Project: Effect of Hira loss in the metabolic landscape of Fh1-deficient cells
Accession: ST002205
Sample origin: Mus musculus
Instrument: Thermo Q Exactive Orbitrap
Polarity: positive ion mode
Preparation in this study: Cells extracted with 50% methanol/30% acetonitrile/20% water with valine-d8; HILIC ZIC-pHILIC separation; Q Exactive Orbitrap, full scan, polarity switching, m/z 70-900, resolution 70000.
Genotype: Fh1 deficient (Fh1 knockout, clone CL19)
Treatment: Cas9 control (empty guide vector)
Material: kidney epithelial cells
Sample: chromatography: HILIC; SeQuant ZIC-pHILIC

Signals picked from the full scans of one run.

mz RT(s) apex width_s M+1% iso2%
228.195 1269 4.7e5 29 - -
238.165 1269 1.9e5 19 - -
220.169 1270 8.7e5 14 - -
226.180 1270 2.6e5 24 - -
118.065 1270 1.9e5 13 - -
228.232 1271 2.2e5 9 - -
537.165 1272 5.9e5 29 - -
222.170 1272 2.1e5 34 - -
114.091 1273 1.6e6 216 11 -
139.050 1273 3.2e5 46 - -
140.082 1273 1.9e5 6 - -
419.315 1274 2.9e5 16 - -
447.346 1274 2.5e5 18 - -
338.341 1276 3.5e5 11 - -
610.183 1278 1.2e6 37 - -
538.162 1282 3.9e5 35 - -
366.210 1282 2.2e5 12 - -
98.983 1283 5.9e5 5 - -
612.181 1283 5.1e5 32 49 -
680.479 1283 2.2e5 29 - -
234.133 1283 2.2e5 72 - -
684.202 1284 9.4e5 38 63 51
611.184 1284 6.6e5 40 - -
250.988 1284 5.5e5 31 - -
404.186 1284 4.7e5 19 - -
372.232 1285 3.0e5 14 - -
687.200 1292 2.3e5 31 - -
213.094 1296 7.6e5 40 - -
758.220 1296 6.0e5 55 - -
212.081 1296 4.2e5 40 - -
139.050 1296 3.1e5 13 - -
759.221 1297 5.1e5 51 74 31
233.915 1298 2.1e5 71 - -
151.032 1299 1.6e6 29 - -
103.955 1299 1.9e5 27 - -
145.985 1302 3.0e5 90 - -
235.913 1302 2.2e5 50 - -
90.091 1309 1.5e6 64 - -
832.239 1317 4.1e5 76 73 -
834.238 1325 2.9e5 65 52 -
212.081 1330 3.4e5 19 - -
139.050 1333 3.2e5 31 - -
242.284 1342 2.5e5 51 - -
79.021 1345 2.3e6 6 - -
214.253 1349 3.6e5 64 - -
90.091 1351 1.3e6 19 - -
139.050 1351 3.4e5 30 - -
304.299 1365 6.6e5 32 - -
228.268 1368 2.1e6 26 18 -
212.112 1372 2.1e5 7 - -
88.076 1374 2.2e6 51 5 -
212.081 1375 4.0e5 38 - -
187.225 1375 2.4e5 59 - -
406.202 1395 2.1e6 67 28 -
212.081 1395 3.8e5 32 - -
90.091 1396 1.8e6 37 - -
186.222 1398 1.6e6 126 - -
397.309 1402 2.0e5 19 - -
438.378 1404 1.9e5 7 - -
212.077 1411 2.0e5 18 - -
88.076 1414 2.3e6 28 5 -
86.096 1414 2.0e5 6 - -
98.984 1417 4.8e5 8 - -
237.169 1419 2.0e5 185 - -
90.091 1420 1.4e6 18 - -
212.109 1427 4.1e5 113 - -
98.983 1428 3.2e5 6 - -
79.021 1434 2.2e6 4 - -
212.081 1435 4.5e5 50 - -
90.091 1436 2.3e6 8 - -
130.159 1436 1.2e6 60 - -
94.065 1436 2.1e5 27 - -
79.021 1443 2.4e6 6 - -
90.091 1446 1.6e6 8 7 -
98.984 1448 4.5e5 12 - -
79.021 1450 2.0e6 6 - -
212.114 1455 1.9e5 8 - -
102.068 1464 1.9e5 18 - -
336.147 1466 1.9e5 12 - -
88.076 1477 1.8e6 14 - -
90.091 1488 1.7e6 19 - -
